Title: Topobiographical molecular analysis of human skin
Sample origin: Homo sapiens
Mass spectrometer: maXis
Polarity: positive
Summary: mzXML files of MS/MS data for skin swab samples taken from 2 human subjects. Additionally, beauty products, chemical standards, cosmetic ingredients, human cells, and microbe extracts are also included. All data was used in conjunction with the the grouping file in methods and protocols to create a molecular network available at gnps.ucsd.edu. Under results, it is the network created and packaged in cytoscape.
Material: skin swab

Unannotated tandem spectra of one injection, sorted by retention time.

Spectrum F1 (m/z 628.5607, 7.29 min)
614.4694 (3)
613.4773 (7)
612.4756 (32)
611.4717 (100)
567.4495 (3)
417.3553 (3)
416.2575 (3)
415.2561 (14)
392.3464 (3)
353.2122 (5)
330.3080 (3)
329.3008 (9)
327.2039 (3)
310.2033 (4)
309.1912 (3)
286.2838 (3)
285.2794 (14)
283.1736 (4)
265.1663 (6)
241.2567 (6)
221.1377 (22)
197.2252 (3)
177.1113 (12)
175.1015 (3)
146.0755 (2)
133.0857 (15)
132.0788 (2)
131.0715 (4)

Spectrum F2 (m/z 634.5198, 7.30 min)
632.4811 (76)
631.5326 (43)
631.4203 (45)
630.4826 (50)
617.4205 (48)
615.3373 (45)
594.9321 (50)
594.1515 (52)
568.1354 (48)
517.3438 (50)
497.3611 (45)
399.3245 (50)
398.8240 (50)
391.3270 (55)
366.1362 (48)
338.1101 (100)
337.1675 (57)
337.1049 (62)
321.2109 (40)
305.1821 (52)
261.1569 (45)
254.2466 (59)
243.1472 (67)
233.1752 (48)
231.1998 (50)
146.0923 (69)
141.1127 (98)
138.0845 (45)

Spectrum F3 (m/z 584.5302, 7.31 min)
569.4539 (7)
568.4495 (21)
567.4471 (100)
523.4266 (3)
435.3677 (2)
384.2000 (2)
372.2309 (3)
371.2267 (13)
330.3080 (3)
329.3058 (10)
327.2043 (4)
309.1875 (3)
286.2820 (2)
285.2794 (9)
265.1641 (4)
223.0934 (2)
222.1429 (3)
221.1364 (6)
197.2264 (3)
179.1301 (2)
178.1157 (5)
177.1123 (14)
133.0856 (13)

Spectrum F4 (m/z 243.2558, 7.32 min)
223.2040 (73)
187.1654 (28)
177.1636 (26)
173.1528 (51)
167.1390 (53)
163.0678 (28)
159.1417 (67)
149.1289 (26)
146.1260 (48)
145.1253 (35)
141.8340 (26)
141.1198 (26)
141.0957 (30)
139.1098 (28)
135.1193 (27)
131.1099 (30)
129.0910 (26)
121.0688 (27)
117.0910 (47)
116.0807 (26)
113.1305 (26)
109.0961 (27)
107.0826 (26)
103.0754 (100)
102.0669 (40)
101.0575 (59)
97.1028 (26)
95.0855 (31)

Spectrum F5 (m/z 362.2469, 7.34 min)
337.2114 (5)
332.1950 (5)
319.1867 (5)
317.2108 (4)
310.1764 (4)
299.1769 (7)
251.0890 (12)
250.0868 (46)
243.1007 (6)
233.0794 (7)
232.0738 (69)
228.1593 (5)
205.0782 (11)
204.1112 (5)
204.0813 (17)
203.0732 (20)
178.0783 (6)
177.0693 (7)
176.0630 (4)
167.0285 (4)
164.0792 (16)
163.0754 (100)
151.0996 (4)
147.1010 (4)
129.0367 (5)
106.0338 (4)
105.0328 (41)
104.0490 (4)

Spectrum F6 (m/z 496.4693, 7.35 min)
481.4018 (2)
480.3972 (36)
479.3940 (100)
436.3769 (2)
373.3326 (3)
329.3065 (5)
285.2775 (8)
284.1785 (5)
283.1751 (24)
265.1637 (3)
241.2547 (4)
239.1505 (3)
222.1407 (2)
195.1230 (3)
177.1137 (8)
133.0861 (17)
117.0888 (2)

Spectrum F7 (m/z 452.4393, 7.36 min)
446.3539 (3)
438.3817 (3)
436.3703 (16)
435.3664 (100)
413.3706 (8)
391.3390 (6)
373.3374 (3)
329.3021 (6)
298.9309 (3)
286.2830 (4)
285.2773 (13)
283.2628 (2)
241.2554 (4)
240.1486 (3)
239.1478 (26)
221.1371 (6)
197.2249 (3)
178.1123 (3)
177.1102 (11)
153.0908 (3)
151.0923 (4)
147.1182 (3)
141.1150 (2)
135.0777 (2)
133.0855 (14)
127.1465 (3)
117.0961 (2)
112.0861 (3)

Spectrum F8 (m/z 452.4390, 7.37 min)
437.3726 (6)
436.3704 (24)
435.3676 (100)
413.3804 (3)
391.3403 (2)
347.3162 (2)
329.3034 (3)
285.2786 (10)
241.2518 (2)
240.1511 (3)
239.1491 (23)
221.1408 (3)
197.2261 (4)
195.2111 (2)
195.1228 (3)
177.1109 (8)
151.0945 (3)
133.0858 (17)

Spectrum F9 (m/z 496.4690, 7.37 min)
481.4000 (6)
480.3953 (24)
479.3925 (100)
479.3293 (5)
458.2529 (5)
414.3358 (6)
413.3259 (8)
391.3420 (7)
387.1609 (4)
337.1054 (7)
335.2644 (5)
329.3010 (7)
285.2823 (11)
285.1702 (5)
284.1854 (6)
283.2628 (4)
283.1692 (17)
259.9405 (5)
222.1388 (4)
221.1345 (7)
198.2285 (5)
195.0945 (5)
177.1112 (17)
139.1473 (5)
133.0862 (14)
127.1497 (5)
117.0915 (4)
97.1048 (5)

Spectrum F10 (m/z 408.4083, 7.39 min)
393.3474 (3)
392.3430 (25)
391.3416 (100)
347.3135 (4)
303.2881 (3)
286.2848 (6)
285.2824 (5)
281.1784 (2)
241.2432 (2)
208.1332 (2)
197.2300 (4)
196.1251 (3)
195.1225 (44)
177.1121 (9)
155.1048 (2)
154.9859 (2)
151.0976 (3)
134.0857 (3)
133.0850 (18)
127.1471 (3)

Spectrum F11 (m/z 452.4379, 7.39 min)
437.3769 (10)
437.3179 (6)
436.3698 (25)
435.5027 (6)
435.3670 (100)
435.2953 (6)
433.2360 (7)
413.3827 (8)
388.3471 (6)
382.2509 (5)
375.3240 (6)
330.3095 (6)
329.3065 (12)
309.1595 (7)
298.1578 (6)
285.2807 (11)
253.1634 (6)
239.1488 (22)
205.1920 (6)
197.0880 (6)
195.1217 (7)
191.1432 (6)
177.1121 (14)
141.1147 (5)
134.0881 (7)
133.0865 (29)
112.0839 (5)
97.0969 (7)

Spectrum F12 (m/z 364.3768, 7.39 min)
349.3233 (7)
348.3172 (20)
348.2501 (8)
347.3151 (62)
316.1226 (8)
303.1949 (6)
285.2770 (26)
262.9206 (7)
245.9642 (6)
243.0940 (7)
241.2556 (7)
221.2240 (7)
197.2248 (12)
175.1447 (8)
167.0670 (7)
164.0761 (7)
153.1062 (7)
152.0991 (18)
151.0962 (100)
134.0904 (6)
133.0840 (11)
127.1497 (6)
120.0841 (7)
119.0861 (7)
117.0862 (8)
107.0714 (13)
106.0338 (7)
105.0329 (6)

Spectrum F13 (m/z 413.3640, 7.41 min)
397.3681 (62)
395.3285 (41)
390.1715 (49)
385.3478 (49)
379.3333 (56)
359.2182 (49)
347.2343 (49)
315.1654 (51)
310.1590 (49)
299.1750 (67)
297.2248 (49)
295.2639 (100)
272.1567 (64)
253.1947 (56)
226.0619 (56)
218.0094 (51)
207.1134 (64)
205.0155 (51)
183.1333 (51)
183.0930 (54)
176.1488 (54)
163.0692 (62)
161.0947 (59)
145.0990 (54)
129.0707 (49)

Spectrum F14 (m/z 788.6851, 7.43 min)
785.5029 (19)
772.5867 (45)
771.5907 (33)
608.5057 (18)
541.3779 (21)
521.4312 (21)
478.4288 (18)
405.3139 (29)
395.1992 (18)
365.1407 (18)
347.2751 (34)
337.1049 (30)
289.2296 (50)
287.2457 (24)
275.2224 (18)
265.0788 (19)
251.1807 (19)
236.1663 (18)
198.0551 (21)
191.1598 (18)
184.0802 (18)
175.0949 (22)
173.1550 (100)
159.1374 (18)
115.1109 (22)
115.0760 (21)
101.0930 (18)
100.0720 (23)

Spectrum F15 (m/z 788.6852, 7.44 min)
787.0449 (16)
786.4686 (19)
772.5873 (20)
771.5798 (53)
753.5444 (14)
742.5432 (18)
498.2748 (15)
490.2738 (15)
347.2782 (24)
303.2122 (14)
290.2405 (24)
289.2383 (27)
279.0951 (15)
251.2120 (15)
247.1319 (16)
234.1812 (14)
233.1777 (34)
232.2014 (14)
231.1974 (68)
175.1327 (15)
174.1610 (14)
173.1526 (100)
166.1277 (17)
159.1332 (15)
133.0976 (13)
118.0641 (14)
115.1108 (40)
101.1009 (15)

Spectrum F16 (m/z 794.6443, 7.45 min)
792.5798 (44)
659.3888 (49)
575.4427 (44)
557.3574 (51)
547.7062 (56)
520.3190 (44)
485.2885 (47)
481.3336 (56)
481.2747 (91)
474.7822 (47)
458.3210 (53)
453.2908 (100)
451.2583 (62)
427.3216 (47)
389.2449 (56)
338.1049 (44)
337.1092 (71)
323.0503 (47)
319.2047 (47)
309.2176 (49)
298.1612 (47)
232.0531 (44)
227.1303 (49)
191.1597 (42)
175.1263 (49)
173.1506 (51)
141.1173 (53)
117.0875 (47)

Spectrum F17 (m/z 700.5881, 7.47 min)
698.4952 (70)
694.5229 (70)
687.4669 (82)
672.4881 (76)
617.3807 (100)
594.4760 (70)
563.8871 (64)
550.0819 (64)
540.0089 (76)
481.3641 (64)
397.3282 (73)
391.2363 (70)
376.9398 (67)
338.1136 (64)
337.1024 (64)
303.1984 (67)
237.1419 (82)
237.0531 (67)
233.1690 (67)
225.0285 (64)
208.1217 (64)
205.1065 (64)
199.1337 (85)
182.0397 (70)
173.1558 (61)
163.0733 (64)
128.0763 (67)
105.0696 (64)

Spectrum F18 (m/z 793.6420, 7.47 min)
791.5221 (37)
790.6243 (37)
790.4847 (40)
739.5175 (49)
581.2573 (53)
500.2162 (56)
482.3578 (53)
481.3438 (37)
481.2773 (100)
478.3522 (37)
461.2842 (58)
454.0403 (51)
403.2636 (49)
394.3495 (44)
341.2138 (56)
338.1063 (44)
337.0991 (49)
321.1732 (44)
278.1691 (44)
276.2325 (53)
262.2568 (49)
240.1675 (58)
231.1906 (44)
229.1875 (44)
227.1692 (44)
218.0973 (58)
125.0232 (51)
119.0796 (47)

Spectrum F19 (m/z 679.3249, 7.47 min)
677.3954 (6)
649.3840 (5)
638.2496 (5)
485.2151 (5)
474.3880 (5)
439.3577 (5)
414.1284 (4)
403.7149 (5)
366.1370 (31)
365.1345 (100)
350.2418 (5)
339.1122 (6)
338.1078 (16)
337.1528 (5)
337.1047 (62)
335.1441 (5)
324.0875 (5)
295.1817 (4)
293.1798 (4)
269.2580 (4)
241.1329 (5)
240.1644 (5)
237.0470 (5)
233.1174 (4)
165.9534 (5)
142.0305 (5)
132.9921 (4)
130.0800 (5)

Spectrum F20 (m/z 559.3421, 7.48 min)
557.4561 (45)
557.3583 (62)
557.3210 (55)
556.4263 (49)
523.3895 (49)
480.4241 (77)
480.3571 (51)
426.2947 (43)
389.2999 (43)
383.3285 (43)
371.3248 (43)
348.1129 (53)
332.2385 (45)
319.2591 (43)
319.1916 (45)
310.2709 (49)
309.2779 (100)
303.1396 (45)
263.1496 (51)
233.7676 (40)
233.1721 (47)
223.1683 (47)
199.1562 (49)
193.1585 (43)
142.0779 (49)
133.0884 (53)
108.0746 (51)
100.0819 (55)

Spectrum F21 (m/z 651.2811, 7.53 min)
649.3466 (8)
648.3394 (17)
638.3500 (3)
638.3002 (5)
637.3036 (13)
611.3024 (3)
609.9333 (3)
581.2323 (5)
559.3494 (3)
525.1814 (3)
363.2010 (3)
340.7511 (3)
339.2150 (3)
339.1113 (7)
338.1057 (27)
337.1042 (100)
309.2805 (3)
309.2045 (3)
309.1686 (3)
298.2401 (3)
261.1069 (3)
248.2145 (3)
246.1669 (3)
239.1640 (4)
163.0742 (3)
151.0751 (3)
133.0884 (4)
131.8709 (3)

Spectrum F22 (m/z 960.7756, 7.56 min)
945.6544 (16)
944.6617 (20)
943.6608 (17)
934.4191 (13)
806.7970 (15)
780.8656 (12)
683.4120 (12)
683.3708 (13)
649.3082 (13)
503.1825 (14)
411.3010 (12)
371.1755 (11)
337.0945 (18)
331.1884 (12)
310.2778 (37)
309.2783 (100)
303.2123 (12)
303.0669 (12)
289.0986 (11)
235.9493 (11)
221.1294 (11)
213.1864 (13)
205.2148 (13)
198.1418 (12)
181.1583 (12)
156.0795 (11)
107.0803 (15)
97.1008 (13)

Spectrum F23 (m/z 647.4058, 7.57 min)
645.4482 (8)
635.8860 (5)
624.8287 (6)
602.3997 (7)
567.4468 (9)
528.3987 (5)
527.3903 (8)
453.3882 (5)
441.3648 (5)
377.3415 (5)
338.1071 (8)
337.1037 (100)
317.3116 (5)
317.1239 (6)
310.1694 (5)
294.1817 (7)
293.2446 (5)
283.1056 (5)
266.1351 (5)
251.1207 (5)
227.1963 (5)
209.1183 (5)
149.0608 (8)
146.9925 (5)
142.9364 (5)
131.0093 (5)
129.0594 (5)
105.0696 (5)

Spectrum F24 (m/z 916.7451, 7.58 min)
899.6342 (14)
853.0233 (12)
808.0030 (13)
789.9902 (49)
756.0739 (13)
677.9781 (80)
657.9693 (34)
565.9669 (54)
563.9621 (13)
534.2811 (12)
453.9497 (27)
433.9371 (15)
413.9351 (21)
339.9375 (14)
321.9307 (44)
310.2811 (42)
309.2775 (100)
254.9096 (13)
248.9168 (15)
247.9287 (15)
229.9178 (14)
221.1412 (12)
212.9194 (12)
210.9164 (12)
182.1122 (14)
175.1342 (13)
135.1173 (12)
109.1029 (12)

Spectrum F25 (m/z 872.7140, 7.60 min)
855.6077 (13)
855.5610 (9)
782.8119 (9)
595.3397 (11)
580.4192 (9)
574.3372 (10)
528.3051 (10)
525.1883 (10)
491.1507 (10)
479.2337 (9)
436.1880 (9)
310.2813 (23)
309.2787 (100)
287.1008 (14)
278.1760 (10)
269.1800 (11)
249.0801 (10)
239.0904 (12)
223.0942 (9)
221.1354 (12)
206.1046 (9)
177.1054 (9)
141.1080 (9)
133.0633 (9)
121.0973 (10)
111.0801 (10)
109.1023 (9)
105.0697 (9)

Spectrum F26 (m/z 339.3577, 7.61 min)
337.1054 (100)
321.3146 (5)
303.3020 (8)
279.2358 (2)
277.0959 (3)
276.9636 (2)
261.2341 (3)
242.2119 (3)
239.2381 (3)
237.2248 (4)
233.2320 (5)
223.2011 (3)
211.1994 (2)
210.1058 (4)
209.1932 (2)
206.0589 (3)
205.1978 (2)
191.1873 (3)
179.8974 (3)
167.1470 (3)
163.0761 (4)
153.1248 (3)
151.1510 (2)
149.1311 (3)
139.1474 (2)
139.1102 (3)
137.1314 (3)
91.0575 (3)

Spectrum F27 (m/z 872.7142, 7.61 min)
856.5988 (19)
855.5834 (12)
811.4238 (10)
741.8395 (11)
725.3176 (9)
716.7324 (10)
699.4315 (10)
570.8924 (9)
531.3990 (10)
499.2565 (9)
455.2659 (10)
441.3734 (9)
427.2274 (10)
417.8760 (8)
365.1517 (13)
363.2202 (9)
351.2810 (9)
347.2530 (8)
341.0598 (9)
313.1848 (11)
311.2845 (9)
310.2800 (19)
309.2777 (100)
291.1783 (9)
219.0735 (8)
215.2352 (11)
121.1061 (8)
97.0676 (10)

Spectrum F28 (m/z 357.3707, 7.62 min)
322.3163 (10)
321.3133 (19)
303.7563 (8)
303.3034 (21)
303.2332 (8)
276.2195 (9)
273.1219 (9)
223.2050 (7)
219.2089 (7)
213.1836 (10)
209.1873 (7)
205.1956 (7)
203.1721 (7)
199.2124 (7)
195.1718 (8)
191.1781 (7)
185.1516 (7)
177.1647 (11)
163.1531 (11)
163.0748 (100)
158.1231 (7)
135.1193 (8)
125.1367 (8)
121.1015 (13)
109.0993 (9)
105.0334 (47)
97.0597 (8)
91.0518 (8)

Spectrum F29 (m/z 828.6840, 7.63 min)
825.9528 (11)
812.5701 (20)
811.5857 (31)
534.2445 (11)
451.2909 (11)
405.3188 (19)
379.2172 (10)
365.2883 (17)
357.2012 (10)
347.2783 (16)
333.2360 (9)
315.2460 (17)
313.2024 (9)
310.2833 (39)
309.2776 (100)
307.1722 (9)
289.2371 (13)
289.1190 (11)
279.1385 (10)
231.1967 (36)
203.1097 (9)
190.1632 (10)
175.1343 (17)
173.1522 (36)
159.1323 (18)
147.1155 (9)
133.0885 (10)
115.1111 (25)

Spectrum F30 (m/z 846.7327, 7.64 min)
845.0688 (18)
844.7196 (18)
843.5435 (21)
832.6357 (18)
830.6155 (19)
829.6226 (29)
820.5111 (18)
808.0089 (37)
780.9992 (18)
765.1220 (18)
569.4418 (29)
553.4274 (24)
552.4443 (57)
551.4348 (91)
349.2358 (17)
331.2165 (40)
313.2050 (100)
302.2265 (17)
296.1938 (23)
295.1939 (33)
267.1709 (16)
231.1954 (52)
215.9709 (18)
181.0994 (16)
173.1559 (28)
141.0938 (16)
137.0910 (18)
115.1131 (27)

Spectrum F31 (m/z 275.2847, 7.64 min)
273.2158 (7)
259.2464 (6)
258.2515 (27)
257.2485 (100)
255.1637 (6)
237.2278 (6)
221.2271 (6)
215.2001 (5)
201.1847 (11)
191.1048 (6)
173.1558 (5)
167.1448 (11)
159.1345 (6)
145.1230 (10)
141.1198 (5)
137.1306 (7)
135.1193 (7)
131.1072 (6)
121.1039 (7)
117.0919 (6)
112.0840 (6)
103.0771 (26)
95.0874 (12)

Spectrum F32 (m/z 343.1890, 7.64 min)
331.2092 (14)
325.2664 (6)
311.2876 (5)
311.1858 (5)
305.1995 (7)
301.2143 (14)
299.2370 (6)
295.1779 (6)
279.2313 (6)
269.2474 (6)
251.2342 (6)
240.2477 (5)
231.1756 (6)
209.1529 (7)
198.1418 (6)
187.1373 (6)
169.1538 (5)
164.0787 (15)
163.0748 (100)
153.1351 (5)
149.1337 (5)
145.1062 (6)
135.1101 (5)
131.0867 (6)
115.0717 (6)
106.0424 (6)
105.0717 (10)
105.0336 (37)

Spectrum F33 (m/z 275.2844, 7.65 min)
273.2041 (7)
259.2531 (15)
258.2488 (25)
257.2470 (100)
256.1302 (8)
237.2156 (7)
223.2070 (9)
209.1875 (9)
187.1700 (10)
181.1557 (9)
173.1533 (8)
159.1073 (7)
103.0786 (9)

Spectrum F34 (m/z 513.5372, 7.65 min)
511.3436 (15)
510.3922 (9)
510.3432 (16)
494.4027 (6)
455.3088 (8)
413.2957 (6)
353.2514 (8)
313.2769 (6)
275.2563 (25)
265.1468 (6)
258.2514 (39)
257.2471 (98)
241.2420 (10)
240.2386 (29)
239.2354 (100)
221.2291 (9)
177.0896 (6)
171.1393 (5)
165.1630 (5)
160.8274 (5)
160.1196 (5)
151.1559 (6)
137.1362 (6)
123.1167 (11)
117.0886 (6)
109.1007 (9)
101.0590 (5)
95.0851 (12)

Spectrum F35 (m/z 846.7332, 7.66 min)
844.0923 (17)
843.7458 (16)
843.5287 (21)
830.6329 (19)
829.6208 (68)
766.5475 (16)
720.8798 (17)
695.9861 (17)
622.6341 (16)
600.3812 (22)
570.4478 (19)
569.4525 (32)
569.3304 (16)
552.4505 (25)
551.4348 (100)
531.1882 (17)
464.3647 (16)
331.2150 (50)
313.2027 (40)
310.2361 (17)
296.1947 (23)
295.1901 (55)
261.2276 (16)
241.0837 (15)
231.1937 (37)
173.1531 (76)
115.0781 (19)
101.0950 (18)

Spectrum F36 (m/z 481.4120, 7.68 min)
479.4426 (19)
479.3491 (100)
478.5462 (25)
463.8184 (18)
442.3263 (25)
437.1644 (22)
389.2296 (20)
387.2080 (26)
383.1497 (18)
343.2445 (22)
338.3150 (21)
290.2290 (18)
272.2617 (18)
271.2784 (20)
264.0859 (20)
261.1120 (21)
240.0845 (20)
226.2144 (48)
205.1921 (18)
195.0584 (21)
177.0922 (24)
159.1223 (22)
141.1142 (25)
131.0822 (23)

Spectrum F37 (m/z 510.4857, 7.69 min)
507.3801 (9)
495.4158 (6)
494.4184 (28)
493.4088 (100)
485.8114 (7)
455.3014 (6)
449.7886 (11)
343.3166 (6)
300.2984 (9)
299.2950 (8)
284.1718 (8)
283.1736 (37)
255.2706 (8)
239.1386 (6)
235.1988 (6)
221.1384 (7)
209.0754 (7)
207.0963 (6)
203.0134 (6)
193.1609 (8)
177.1104 (12)
151.0924 (6)
141.1623 (6)
137.1353 (6)
133.0860 (40)
127.1466 (8)
123.1121 (6)
119.0897 (8)

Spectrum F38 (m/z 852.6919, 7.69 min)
849.6569 (72)
848.6518 (79)
820.8987 (54)
809.0412 (49)
808.8716 (51)
695.8132 (67)
571.4818 (47)
551.4404 (65)
543.3785 (54)
531.3350 (44)
513.3583 (58)
440.7179 (58)
389.2532 (44)
367.1377 (60)
365.1389 (100)
355.0139 (49)
351.1805 (54)
350.2682 (44)
314.2062 (67)
259.1558 (54)
245.0018 (47)
231.1304 (47)
223.1744 (44)
145.1015 (51)
139.0770 (54)
131.0845 (47)
123.0415 (51)
91.0575 (47)

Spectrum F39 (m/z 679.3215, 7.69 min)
676.3150 (5)
639.4564 (5)
427.2275 (6)
427.1700 (6)
407.2186 (5)
381.1480 (5)
368.1518 (5)
367.1330 (7)
366.1407 (29)
365.1351 (100)
364.9959 (6)
351.3221 (5)
345.2256 (6)
340.2745 (6)
338.1064 (12)
337.1049 (44)
331.1053 (5)
297.9727 (6)
297.2421 (5)
294.2092 (5)
291.2021 (5)
266.1645 (6)
262.1959 (6)
197.1551 (7)
157.0823 (5)
155.0851 (5)
147.1228 (5)
97.1048 (5)

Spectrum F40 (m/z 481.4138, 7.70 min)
479.3456 (100)
479.2184 (19)
478.3572 (31)
471.2582 (39)
467.3214 (25)
466.3805 (25)
466.3161 (24)
449.3291 (26)
448.2971 (29)
442.3431 (26)
441.2064 (29)
387.9832 (25)
385.2309 (25)
384.3221 (24)
361.8083 (32)
315.1409 (24)
297.0913 (31)
295.2572 (30)
292.1801 (26)
226.2163 (47)
207.1335 (32)
168.1122 (26)
155.0703 (26)
141.1163 (55)
138.9786 (28)

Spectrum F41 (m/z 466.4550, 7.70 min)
451.3879 (9)
450.3864 (29)
449.3825 (100)
423.8722 (4)
362.3321 (4)
344.3233 (4)
343.3241 (7)
336.1837 (3)
299.2911 (18)
255.2651 (5)
252.2343 (4)
241.1563 (4)
240.1486 (6)
239.1479 (43)
221.1395 (6)
209.0782 (3)
195.1778 (4)
195.1221 (7)
191.1818 (3)
178.1124 (4)
177.1108 (10)
151.0947 (4)
143.0752 (4)
133.0839 (26)
133.0266 (4)
127.1466 (4)
124.0515 (4)
109.0566 (4)

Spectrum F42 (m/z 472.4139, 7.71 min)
470.3483 (56)
469.3208 (76)
454.3387 (44)
453.3404 (100)
439.3561 (47)
433.3356 (47)
425.3375 (93)
406.1198 (64)
380.2905 (44)
310.1940 (53)
302.0917 (42)
286.2760 (42)
277.1356 (44)
247.2102 (44)
235.1712 (51)
229.1456 (49)
221.1561 (51)
217.1977 (44)
203.1806 (42)
201.1620 (47)
195.1501 (53)
193.0945 (47)
189.1165 (64)
165.1298 (44)
161.1326 (51)
155.0851 (49)
149.1337 (44)
98.9751 (47)

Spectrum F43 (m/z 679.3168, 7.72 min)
677.4218 (5)
675.3327 (5)
639.3255 (5)
610.4642 (5)
591.3875 (5)
557.6583 (5)
534.4560 (6)
465.3632 (6)
443.2132 (6)
423.2247 (5)
404.7186 (6)
391.2917 (5)
368.1365 (5)
367.2786 (12)
366.1361 (38)
365.1359 (100)
364.2441 (6)
363.1899 (5)
338.1142 (28)
337.1049 (67)
308.3024 (6)
266.1157 (6)
248.9796 (6)
215.1331 (7)
206.9961 (7)
135.1147 (5)
133.0885 (9)
91.0537 (7)

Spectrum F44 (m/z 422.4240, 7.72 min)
419.2386 (4)
408.3568 (4)
407.3617 (9)
406.3612 (55)
405.3568 (100)
403.3237 (5)
365.3149 (5)
361.3304 (6)
343.3401 (4)
339.2812 (8)
313.1883 (7)
299.2906 (9)
264.1246 (4)
254.2054 (5)
217.1910 (7)
211.2407 (11)
196.1250 (6)
195.1231 (37)
191.1790 (4)
177.1137 (15)
175.1422 (6)
171.1341 (7)
141.1623 (6)
139.1456 (4)
133.0866 (19)
109.1064 (4)
107.0724 (4)
105.9704 (5)

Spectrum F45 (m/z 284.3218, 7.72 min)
265.2503 (73)
261.8868 (88)
223.1238 (77)
209.1903 (100)
195.1722 (73)
185.1840 (81)
171.9935 (88)
167.1776 (77)
135.1193 (92)
129.0933 (73)
109.1085 (77)
95.0874 (81)

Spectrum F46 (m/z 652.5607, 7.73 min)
650.4697 (5)
639.5164 (4)
635.4768 (4)
581.8234 (4)
442.3512 (3)
389.3040 (4)
339.1110 (6)
338.1421 (4)
338.1071 (18)
337.1041 (100)
335.1406 (4)
329.8473 (4)
310.3271 (4)
310.2722 (6)
309.2708 (4)
309.1862 (4)
304.1618 (3)
299.2404 (4)
296.2042 (4)
227.9552 (4)
217.1559 (4)
201.1281 (5)
197.0769 (4)
179.1381 (4)
137.0607 (4)
121.1060 (4)
109.1064 (5)
105.0778 (5)

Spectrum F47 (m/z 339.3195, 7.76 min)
337.1859 (3)
337.1045 (100)
336.7370 (3)
336.6567 (3)
321.3104 (2)
321.2041 (6)
295.0761 (3)
287.1582 (3)
273.0727 (3)
251.1461 (3)
233.0569 (3)
209.0811 (3)
199.0329 (4)
196.9932 (3)
187.0068 (3)
163.0736 (3)
161.0116 (3)
153.0293 (3)
139.1075 (3)
127.1107 (3)
109.1023 (3)
105.0313 (3)

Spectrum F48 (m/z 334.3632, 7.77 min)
317.3042 (6)
311.9405 (8)
288.8048 (6)
277.2516 (6)
261.1441 (7)
254.8685 (7)
251.1240 (6)
236.1725 (9)
219.9691 (9)
159.1098 (8)
155.9827 (7)
151.0948 (8)
151.0576 (7)
150.0622 (29)
149.0597 (100)
139.9154 (6)
107.0698 (7)
106.0359 (7)
105.0332 (53)
89.0631 (7)

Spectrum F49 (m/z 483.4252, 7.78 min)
481.3618 (100)
481.3121 (5)
465.3805 (5)
463.8033 (5)
461.9767 (6)
441.3161 (4)
265.1825 (5)
256.8053 (5)
235.2079 (5)
233.1723 (5)
229.1517 (5)
228.1324 (5)
226.2234 (7)
223.1982 (5)
220.9344 (5)
187.0938 (6)
141.1094 (19)
123.1143 (7)
119.0862 (7)
112.0840 (5)
91.0537 (5)

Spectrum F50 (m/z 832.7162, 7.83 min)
817.6385 (39)
816.6085 (100)
815.6081 (90)
576.5312 (35)
547.1949 (32)
523.3544 (69)
520.0202 (32)
484.3575 (34)
463.3923 (34)
440.3130 (34)
433.3233 (41)
353.1655 (32)
351.3034 (32)
328.2640 (32)
309.1968 (35)
298.7661 (37)
272.0715 (37)
269.2779 (31)
268.2608 (35)
265.1598 (48)
253.1225 (35)
214.1601 (34)
177.1092 (48)
164.1196 (31)
161.1185 (68)
133.0859 (99)
131.0731 (35)
117.0897 (58)

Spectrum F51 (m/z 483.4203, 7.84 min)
481.3615 (100)
481.2773 (5)
480.3891 (7)
476.4130 (5)
447.3815 (5)
436.3957 (8)
436.3676 (7)
435.3727 (18)
420.1593 (5)
419.0393 (5)
348.2244 (5)
337.1020 (6)
332.2568 (5)
330.8087 (6)
263.1691 (5)
253.2110 (5)
241.1547 (5)
239.2380 (5)
239.1452 (13)
213.1429 (5)
209.2076 (5)
195.1418 (5)
193.1498 (4)
177.1114 (5)
173.1298 (6)
138.1103 (5)
136.1127 (5)
117.0704 (5)
